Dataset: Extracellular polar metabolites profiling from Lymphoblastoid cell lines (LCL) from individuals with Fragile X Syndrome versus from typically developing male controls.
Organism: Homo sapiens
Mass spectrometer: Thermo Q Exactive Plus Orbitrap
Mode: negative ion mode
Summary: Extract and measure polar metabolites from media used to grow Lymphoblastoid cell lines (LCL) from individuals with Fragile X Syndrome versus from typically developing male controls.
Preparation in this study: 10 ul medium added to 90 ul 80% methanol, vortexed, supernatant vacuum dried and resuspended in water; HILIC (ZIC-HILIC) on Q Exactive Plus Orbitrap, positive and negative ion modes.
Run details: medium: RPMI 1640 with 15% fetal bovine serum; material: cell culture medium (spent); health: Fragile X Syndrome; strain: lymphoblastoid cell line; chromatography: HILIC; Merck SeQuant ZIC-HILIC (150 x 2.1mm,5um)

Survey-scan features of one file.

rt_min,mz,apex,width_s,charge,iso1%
10.82,198.880,8.8e4,19,-,-
10.82,180.882,7.5e4,17,-,-
10.82,96.954,6.8e4,10,-,-
10.82,350.810,5.1e4,16,-,-
10.85,174.936,2.7e5,20,-,-
10.85,195.926,1.9e5,15,-,-
10.85,316.861,5.4e4,15,-,-
10.85,232.883,5.0e4,18,-,-
10.87,261.835,3.8e5,15,-,-
10.87,276.842,3.8e5,15,-,-
10.87,79.956,2.7e5,6,-,-
10.87,257.845,2.3e5,15,-,-
10.87,218.905,1.3e5,20,-,-
10.87,314.876,7.1e4,17,-,-
10.90,176.916,2.4e5,15,-,-
10.90,314.864,1.6e5,17,1,24
10.90,143.915,1.3e5,58,-,-
10.90,94.003,1.3e5,6,-,-
10.90,236.883,5.5e4,13,-,-
10.90,146.024,4.2e4,17,-,-
10.92,96.962,3.1e5,10,-,-
10.92,97.963,1.0e5,15,-,-
10.92,170.889,5.5e4,23,-,-
10.92,277.842,5.1e4,11,-,-
10.92,216.896,4.7e4,19,-,-
10.92,77.968,4.2e4,7,-,-
10.92,348.815,6.4e4,17,-,-
10.94,96.989,1.3e5,7,-,-
10.94,194.918,8.6e4,15,-,-
10.94,434.813,8.1e4,16,1,19
10.94,218.976,4.7e4,20,-,-
10.94,238.891,4.5e4,10,-,-
10.97,96.956,3.6e5,10,-,-
10.97,136.890,2.7e5,23,-,-
10.97,135.894,9.8e4,26,-,-
10.97,96.976,9.2e4,13,-,-
10.97,137.023,9.1e4,22,-,-
10.97,158.046,8.5e4,10,-,-
10.97,96.964,7.6e4,15,-,-
10.97,191.057,7.2e4,16,-,-
10.97,174.078,6.2e4,9,-,-
10.97,132.899,6.0e4,22,-,-
10.97,160.062,5.8e4,9,-,-
10.97,97.057,4.5e4,12,-,-
10.97,211.073,4.3e4,9,-,-
10.97,203.093,4.3e4,12,-,-
10.97,336.859,2.9e5,19,-,-
10.99,98.023,3.4e5,9,-,-
10.99,353.899,2.3e5,7,1,14
10.99,89.013,4.8e4,6,-,-
10.99,169.051,4.7e4,6,-,-
11.02,288.987,4.7e4,6,-,-
11.04,294.993,1.6e5,9,1,4
11.04,184.954,1.2e5,10,-,-
11.04,216.853,7.0e4,15,-,-
11.04,293.997,5.5e4,8,-,-
11.04,290.945,5.4e4,7,-,-
11.07,216.918,1.0e5,9,-,-
11.07,304.068,1.0e5,7,1,8
11.07,158.934,6.9e4,13,-,-
11.14,175.024,7.0e4,13,-,-
11.16,136.948,7.8e4,19,-,-
11.16,224.915,5.8e4,16,-,-
11.16,157.013,4.7e4,13,-,-
11.19,272.883,8.6e4,18,-,-
11.19,118.950,7.8e4,22,-,-
11.19,212.988,5.2e4,15,-,-
11.21,158.943,8.2e4,20,-,-
11.21,196.902,5.1e4,23,-,-
11.21,260.892,4.4e4,14,-,-
11.24,162.960,6.4e4,23,-,-
11.26,131.081,2.8e5,6,-,-
11.26,216.928,1.1e5,51,-,-
11.26,176.941,6.8e4,16,-,-
11.26,174.946,5.5e4,38,-,-
11.29,98.023,3.5e5,15,-,-
11.31,194.946,4.6e4,35,-,-
11.33,176.935,4.9e4,34,-,-
11.36,98.023,3.4e5,6,-,-
11.36,160.062,5.8e4,16,-,-
11.36,128.071,4.9e4,38,-,-
11.36,72.008,4.6e4,150,-,-
11.38,214.073,1.3e5,42,-,-
11.38,210.078,1.3e5,42,-,-
11.38,228.089,1.1e5,22,-,-
11.38,183.067,1.1e5,13,-,-
11.38,196.062,1.1e5,42,-,-
11.38,178.061,1.0e5,16,-,-
11.38,200.094,9.3e4,17,-,-
11.38,119.060,8.6e4,42,-,-
11.38,134.071,8.6e4,44,-,-
11.38,135.030,8.4e4,16,-,-
11.38,159.030,8.1e4,13,-,-
11.38,185.046,7.6e4,13,-,-
11.38,142.040,7.4e4,13,-,-
11.38,155.035,7.1e4,31,-,-
11.38,204.088,6.9e4,42,-,-
11.38,241.084,6.5e4,19,-,-
11.38,172.051,6.2e4,15,-,-
11.38,162.030,6.0e4,10,-,-
11.38,193.072,5.9e4,42,-,-
11.38,164.082,5.9e4,34,-,-
11.38,115.029,5.7e4,10,-,-
11.38,190.061,5.6e4,10,-,-
11.38,226.073,5.5e4,19,-,-
11.38,243.100,5.4e4,32,-,-
11.38,230.104,5.2e4,32,-,-
11.38,230.068,5.2e4,16,-,-
11.38,143.035,5.1e4,9,-,-
11.38,118.003,4.9e4,48,-,-
11.38,217.073,4.9e4,22,-,-
11.38,144.019,4.9e4,10,-,-
11.38,177.041,4.6e4,15,-,-
11.38,187.073,4.5e4,12,-,-
11.38,151.062,4.3e4,18,-,-
11.38,227.105,4.3e4,29,-,-
11.41,158.035,7.8e4,32,-,-
11.43,81.044,2.8e5,32,-,-
11.43,150.066,2.2e5,17,-,-
11.43,108.019,2.1e5,45,-,-
11.43,154.061,1.2e5,41,-,-
11.43,94.003,9.2e4,10,-,-
11.43,108.055,7.5e4,44,-,-
11.43,191.057,7.3e4,42,-,-
11.43,96.055,7.0e4,45,-,-
11.43,137.046,4.7e4,19,-,-
11.43,165.077,4.7e4,29,-,-
11.43,188.093,4.3e4,10,-,-
11.43,371.000,4.3e4,23,-,-
11.46,216.089,1.3e5,42,-,-
11.48,96.976,1.2e5,31,-,-
11.48,273.024,6.1e4,23,-,-
11.48,237.089,5.6e4,36,-,-
11.48,238.128,5.1e4,40,-,-
11.48,203.057,4.7e4,15,-,-
11.50,251.041,2.4e5,20,-,-
11.50,171.074,1.3e5,19,-,-
11.50,211.073,7.4e4,32,-,-
11.50,199.073,6.1e4,20,-,-
11.50,319.092,5.8e4,17,-,-
11.50,110.043,5.5e4,51,-,-
11.50,223.073,5.1e4,25,-,-
11.50,205.012,4.9e4,19,-,-
11.50,224.094,4.9e4,29,-,-
11.50,383.119,4.8e4,13,1,14
11.50,218.068,4.5e4,13,-,-
11.53,285.155,2.1e5,22,-,-
11.53,189.072,9.8e4,25,-,-
11.53,131.076,8.3e4,10,-,-
11.53,161.092,4.3e4,15,-,-
11.55,98.023,4.0e5,10,1,6
11.55,216.060,8.3e4,31,-,-
11.55,303.153,7.3e4,14,1,12
11.55,405.114,4.5e4,15,-,-
11.58,220.101,1.0e5,154,-,-
11.60,132.078,9.9e4,17,-,-
11.65,143.107,2.8e5,163,-,-
11.65,229.065,4.9e4,25,-,-
11.67,131.076,8.7e4,13,-,-
11.70,157.051,3.9e5,44,1,10
11.70,118.040,3.8e5,34,-,-
11.70,130.040,3.6e5,42,-,-
11.70,133.051,3.5e5,42,-,-
11.70,150.066,2.0e5,26,-,-
11.70,172.062,1.9e5,42,-,-
11.70,173.046,1.8e5,42,-,-
11.70,119.024,1.5e5,42,-,-
11.70,133.040,1.5e5,39,-,-
11.70,177.077,1.5e5,44,-,-
11.70,147.029,1.4e5,13,-,-
11.70,146.071,1.4e5,42,-,-
11.70,116.024,1.3e5,39,-,-
11.70,190.073,1.3e5,39,-,-
11.70,213.089,1.2e5,42,-,-
11.70,201.078,1.2e5,42,-,-
11.70,164.046,1.1e5,41,-,-
11.70,158.046,1.0e5,44,-,-
11.70,225.089,1.0e5,10,-,-
11.70,108.038,9.3e4,41,-,-
11.70,156.056,8.8e4,22,-,-
11.70,212.094,8.6e4,26,-,-
11.70,120.019,8.6e4,26,-,-
11.70,161.082,8.5e4,42,-,-
11.70,169.051,7.9e4,26,-,-
11.70,89.013,7.8e4,34,-,-
11.70,199.062,7.3e4,20,-,-
11.70,200.057,7.1e4,44,-,-
11.70,205.073,7.1e4,20,-,-
11.70,255.100,6.6e4,25,-,-
11.70,172.051,6.2e4,19,-,-
11.70,158.071,6.1e4,42,-,-
11.70,143.035,6.0e4,7,-,-
11.70,182.046,5.9e4,28,-,-
11.70,229.084,5.8e4,34,-,-
11.70,151.061,5.8e4,9,-,-
11.70,191.093,5.4e4,28,-,-
11.70,239.105,5.1e4,38,-,-
11.70,269.116,4.9e4,4,-,-
11.70,215.093,4.8e4,18,-,-
11.70,212.057,4.8e4,23,-,-
11.70,240.089,4.7e4,39,-,-
11.70,148.062,4.4e4,13,-,-
11.72,146.035,1.4e5,41,-,-
11.72,174.066,9.9e4,44,-,-
11.72,160.062,8.6e4,25,-,-
11.72,174.078,6.9e4,42,-,-
11.72,146.054,6.3e4,18,-,-
11.75,290.088,1.4e5,41,-,-
11.77,144.056,1.6e5,42,-,-
11.77,150.030,8.3e4,51,-,-
11.77,203.093,6.9e4,42,-,-
11.77,162.078,6.0e4,44,-,-
11.77,199.073,5.8e4,19,-,-
11.77,165.077,5.2e4,19,-,-
11.77,135.066,5.1e4,19,-,-
11.77,203.057,4.3e4,18,-,-
11.84,96.976,1.2e5,22,-,-
11.87,272.078,5.6e4,63,-,-
11.87,188.093,5.1e4,4,-,-
11.89,145.061,4.1e5,6,-,-
11.89,96.959,3.6e5,6,-,-
11.89,146.045,2.7e5,6,-,-
11.89,133.013,1.8e5,6,-,-
11.89,129.038,1.7e5,6,-,-
11.89,181.071,9.2e4,19,-,-
11.89,218.104,6.0e4,7,-,-
11.92,98.023,3.8e5,34,-,-
11.92,121.028,2.8e5,64,-,-
11.92,94.003,8.0e4,7,-,-
11.92,159.893,5.5e4,91,-,-
11.92,151.061,5.0e4,9,-,-
11.94,93.008,2.0e5,47,-,-
11.94,123.019,1.4e5,39,-,-
11.94,135.019,5.0e4,9,-,-
11.97,94.992,9.6e4,69,-,-
11.99,159.113,1.5e5,20,-,-
12.02,158.943,7.4e4,72,-,-
12.04,117.927,3.7e5,6,-,-
12.04,96.976,1.2e5,7,-,-
12.04,160.892,5.3e4,92,-,-
12.06,74.992,1.9e5,67,-,-
12.11,90.932,1.8e5,9,-,-
12.16,143.107,2.9e5,7,-,-
12.16,81.044,2.3e5,16,-,-
12.16,96.976,1.3e5,6,-,-
12.16,136.948,6.4e4,51,-,-
12.19,94.003,4.8e4,6,-,-
12.24,117.927,4.0e5,7,-,-
12.24,224.916,6.4e4,40,-,-
12.26,272.883,1.1e5,74,-,-
12.26,176.941,7.6e4,53,-,-
12.26,140.965,6.0e4,57,-,-
12.26,161.913,4.8e4,41,-,-
12.28,180.957,7.4e4,67,-,-
12.28,183.067,4.8e4,18,-,-
12.31,96.976,1.3e5,7,-,-
12.31,228.932,5.9e4,34,-,-
12.33,98.023,3.5e5,10,-,-
12.36,134.894,3.2e5,35,-,-
12.36,323.146,5.3e4,16,1,10
12.36,485.199,4.7e4,12,1,33
12.38,121.028,2.8e5,9,-,-
12.38,115.075,2.6e5,301,-,-
12.38,177.041,4.9e4,10,-,-
12.38,122.966,4.9e4,79,-,-
12.41,171.067,4.1e5,6,-,-
12.41,98.023,4.0e5,10,-,-
12.41,159.067,3.7e5,6,-,-
12.41,175.062,3.2e5,6,-,-
12.41,107.024,3.0e5,6,-,-
12.41,186.078,2.6e5,6,-,-
12.41,189.077,2.4e5,6,-,-
12.41,81.044,2.4e5,31,-,-
12.41,187.062,2.4e5,6,-,-
12.41,108.019,2.3e5,6,-,-
12.41,177.077,2.2e5,6,-,-
12.41,149.046,2.1e5,6,-,-
12.41,146.035,2.0e5,6,-,-
12.41,119.024,1.9e5,6,-,-
12.41,172.062,1.9e5,6,-,-
12.41,144.056,1.9e5,6,-,-
12.41,198.078,1.9e5,6,-,-
12.41,173.046,1.9e5,6,-,-
12.41,184.062,1.7e5,6,-,-
12.41,216.089,1.6e5,6,-,-
12.41,116.024,1.6e5,6,-,-
12.41,158.046,1.6e5,6,-,-
12.41,146.071,1.5e5,20,-,-
12.41,201.078,1.5e5,6,-,-
12.41,190.073,1.4e5,6,-,-
12.41,120.019,1.3e5,4,-,-
12.41,164.046,1.3e5,6,-,-
12.41,228.089,1.3e5,4,-,-
12.41,214.073,1.2e5,6,-,-
12.41,135.055,1.2e5,22,-,-
12.41,117.020,1.2e5,6,-,-
12.41,150.030,1.1e5,6,-,-
12.41,183.067,1.1e5,4,-,-
12.41,210.078,1.1e5,7,-,-
12.41,135.030,1.1e5,6,-,-
12.41,188.057,1.1e5,6,-,-
12.41,191.057,1.1e5,4,-,-
12.41,213.089,1.0e5,6,-,-
12.41,94.003,1.0e5,6,-,-
12.41,174.066,1.0e5,6,-,-
12.41,147.030,1.0e5,6,-,-
12.41,155.035,9.9e4,4,-,-
12.41,196.062,9.8e4,6,-,-
12.41,108.055,9.7e4,7,-,-
12.41,108.038,9.6e4,6,-,-
12.41,178.061,9.5e4,6,-,-
12.41,132.019,9.4e4,4,-,-
12.41,200.093,9.1e4,6,-,-
12.41,191.093,9.1e4,6,-,-
12.41,225.089,9.0e4,4,1,23
12.41,138.030,8.9e4,7,-,-
12.41,203.093,8.4e4,6,-,-
12.41,158.035,8.4e4,4,-,-
12.41,204.088,8.2e4,6,-,-
12.41,161.082,8.0e4,4,-,-
12.41,200.057,8.0e4,6,-,-
12.41,174.078,7.9e4,6,-,-
12.41,159.030,7.9e4,6,-,-
12.41,135.067,7.8e4,6,-,-
12.41,172.051,7.8e4,6,-,-
12.41,241.084,7.8e4,3,-,-
12.41,156.056,7.7e4,18,-,-
12.41,176.046,7.7e4,6,-,-
12.41,151.061,7.6e4,4,-,-
12.41,193.072,7.5e4,6,-,-
12.41,255.100,7.5e4,3,-,-
12.41,212.094,7.5e4,7,-,-
12.41,237.089,7.4e4,3,-,-
12.41,199.073,7.3e4,4,-,-
12.41,230.105,7.3e4,3,-,-
12.41,135.019,7.1e4,6,-,-
12.41,205.073,7.0e4,6,-,-
12.41,211.073,7.0e4,6,-,-
12.41,160.062,6.9e4,23,-,-
12.41,164.082,6.9e4,7,-,-
12.41,140.045,6.8e4,26,-,-
12.41,142.040,6.7e4,6,-,-
12.41,229.084,6.7e4,4,-,-
12.41,98.035,6.7e4,6,-,-
12.41,185.046,6.5e4,4,-,-
12.41,226.073,6.5e4,4,-,-
12.41,170.046,6.2e4,4,-,-
12.41,162.078,6.1e4,12,-,-
12.41,162.030,5.9e4,4,-,-
12.41,239.105,5.8e4,4,-,-
12.41,137.046,5.7e4,4,-,-
12.41,240.089,5.6e4,3,-,-
12.41,220.084,5.6e4,3,-,-
12.41,165.077,5.6e4,9,-,-
12.41,147.055,5.5e4,4,-,-
12.41,242.105,5.5e4,4,-,-
12.41,182.046,5.3e4,23,-,-
12.41,176.057,5.1e4,6,-,-
12.41,244.084,5.0e4,6,-,-
12.41,223.073,5.0e4,4,-,-
12.41,180.077,4.9e4,4,-,-
12.41,188.093,4.7e4,9,-,-
12.41,232.084,4.4e4,4,-,-
12.41,218.068,4.3e4,6,-,-
12.45,74.992,2.0e5,23,-,-
12.48,239.871,5.5e4,73,-,-
12.55,185.090,7.1e4,18,-,-
12.55,242.873,5.3e4,74,-,-
12.55,236.870,4.6e4,78,-,-
12.58,313.186,1.1e5,16,1,17
12.58,230.076,1.1e5,21,-,-
12.58,243.081,5.2e4,19,-,-
12.60,91.029,3.9e5,13,-,-
12.60,265.057,9.0e4,17,-,-
12.60,287.039,4.6e4,16,-,-
12.62,96.976,1.4e5,17,-,-
12.62,234.872,9.0e4,73,-,-
12.62,117.020,6.1e4,7,-,-
12.62,115.919,6.1e4,55,-,-
12.62,212.094,6.0e4,15,-,-
12.62,100.932,5.5e4,16,-,-
12.62,164.082,5.5e4,15,-,-
12.62,211.073,5.3e4,13,-,-
12.62,155.035,5.0e4,13,-,-
12.62,203.057,4.9e4,28,-,-
12.62,172.051,4.8e4,10,-,-
12.62,169.051,4.7e4,13,-,-
12.62,176.082,4.5e4,15,-,-
12.62,149.054,4.4e4,12,-,-
12.65,98.023,3.6e5,20,-,-
12.65,94.992,1.4e5,55,-,-
12.65,203.088,7.9e4,23,-,-
12.65,135.030,5.1e4,22,-,-
12.65,132.019,4.5e4,16,-,-
12.67,118.932,4.2e4,79,-,-
12.70,114.933,2.0e5,86,-,-
12.72,91.021,2.5e5,76,-,-
12.72,162.959,1.1e5,72,-,-
12.87,91.029,4.0e5,7,-,-
12.87,136.050,3.0e5,13,-,-
